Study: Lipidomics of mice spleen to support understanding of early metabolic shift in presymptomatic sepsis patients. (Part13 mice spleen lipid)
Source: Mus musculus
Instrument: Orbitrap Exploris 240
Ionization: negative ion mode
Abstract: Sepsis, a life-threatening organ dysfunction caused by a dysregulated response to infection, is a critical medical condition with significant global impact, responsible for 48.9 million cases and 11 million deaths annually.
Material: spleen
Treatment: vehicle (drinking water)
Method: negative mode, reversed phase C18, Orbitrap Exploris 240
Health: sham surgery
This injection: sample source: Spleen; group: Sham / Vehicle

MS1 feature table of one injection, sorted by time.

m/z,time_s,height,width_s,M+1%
1125.208,843,5.2e5,4,110
1144.134,843,5.1e5,5,-
970.191,843,4.8e5,5,-
637.588,843,2.4e5,5,38
1328.041,843,2.3e5,3,93
995.076,843,2.3e5,4,79
1037.233,843,2.0e5,4,-
221.842,843,1.6e5,11,-
439.888,843,1.2e5,13,-
1233.264,843,1.2e5,4,122
747.136,843,4.2e5,5,-
1114.227,843,2.9e5,5,-
856.688,843,1.7e5,3,-
789.144,844,6.6e5,4,76
1206.261,844,5.0e5,3,116
1205.262,844,4.1e5,3,-
207.837,844,1.5e5,11,-
256.955,844,1.4e5,13,-
1321.256,844,1.9e5,3,-
205.840,844,1.4e5,11,-
1379.220,844,1.0e5,8,-
210.950,845,1.4e5,12,-
720.371,846,3.4e5,3,46
710.632,846,1.3e5,5,-
1483.145,846,1.2e5,5,-
502.138,846,1.1e5,11,-
1151.195,846,4.8e5,5,111
678.604,846,3.7e5,3,48
1270.071,846,2.0e5,4,101
668.576,846,1.8e5,4,-
756.591,846,1.6e5,6,52
1268.071,846,1.4e5,4,108
695.594,846,1.3e5,3,-
936.111,846,1.2e5,4,94
1229.204,847,6.1e5,5,98
692.620,847,2.6e5,4,52
1185.178,847,2.6e5,5,84
1180.202,847,2.4e5,5,55
1205.100,847,2.1e5,5,113
1204.100,847,1.6e5,5,-
682.591,847,1.4e5,4,39
669.579,847,1.3e5,3,66
935.112,847,1.2e5,12,-
215.868,847,1.0e5,12,-
1153.190,848,7.2e5,5,85
1150.138,848,4.3e5,3,51
1139.241,848,3.3e5,3,99
1148.145,848,2.8e5,4,113
652.588,848,2.0e5,4,37
1214.128,848,1.9e5,5,113
1140.108,848,1.4e5,3,69
1225.224,848,1.2e5,3,68
1122.209,848,1.1e5,5,-
1174.206,848,1.1e5,5,-
1343.160,848,1.0e5,6,90
219.845,848,1.9e5,13,-
832.646,849,3.8e5,4,60
910.659,849,3.1e5,4,52
1421.179,849,1.6e5,5,114
1361.209,849,1.5e5,3,-
261.892,849,1.4e5,11,-
299.002,849,1.4e5,13,-
1320.256,850,3.4e5,3,93
1242.237,850,3.2e5,4,110
1241.236,850,2.4e5,3,-
995.077,850,1.6e5,4,88
493.242,850,1.4e5,13,-
1313.204,850,1.4e5,4,-
1286.195,850,1.3e5,4,-
1284.194,850,1.0e5,4,-
521.082,850,2.5e5,8,-
1145.207,850,1.3e5,5,-
888.670,851,1.8e5,8,45
1400.183,852,6.8e5,5,-
1266.230,852,4.6e5,10,99
1191.233,852,4.5e5,5,91
1101.189,852,3.6e5,5,47
1145.095,852,2.3e5,7,107
1451.205,852,1.7e5,3,-
1018.739,852,1.6e5,3,-
862.652,852,1.2e5,5,-
1348.325,852,8.3e5,3,97
1347.322,852,6.0e5,4,-
1354.191,852,5.7e5,3,-
1056.246,852,4.0e5,3,-
678.604,852,3.3e5,4,-
1055.246,852,3.2e5,3,-
1334.304,852,3.1e5,4,123
1322.533,852,2.9e5,3,108
203.074,852,2.5e5,4,-
1424.180,852,2.3e5,8,125
1434.319,852,2.2e5,3,97
951.234,852,2.2e5,3,82
201.071,852,2.0e5,3,-
1355.298,852,1.7e5,4,64
1320.279,852,1.6e5,4,-
872.637,852,1.3e5,3,-
1326.202,852,1.3e5,12,-
944.664,852,1.1e5,5,-
885.707,852,1.0e5,5,-
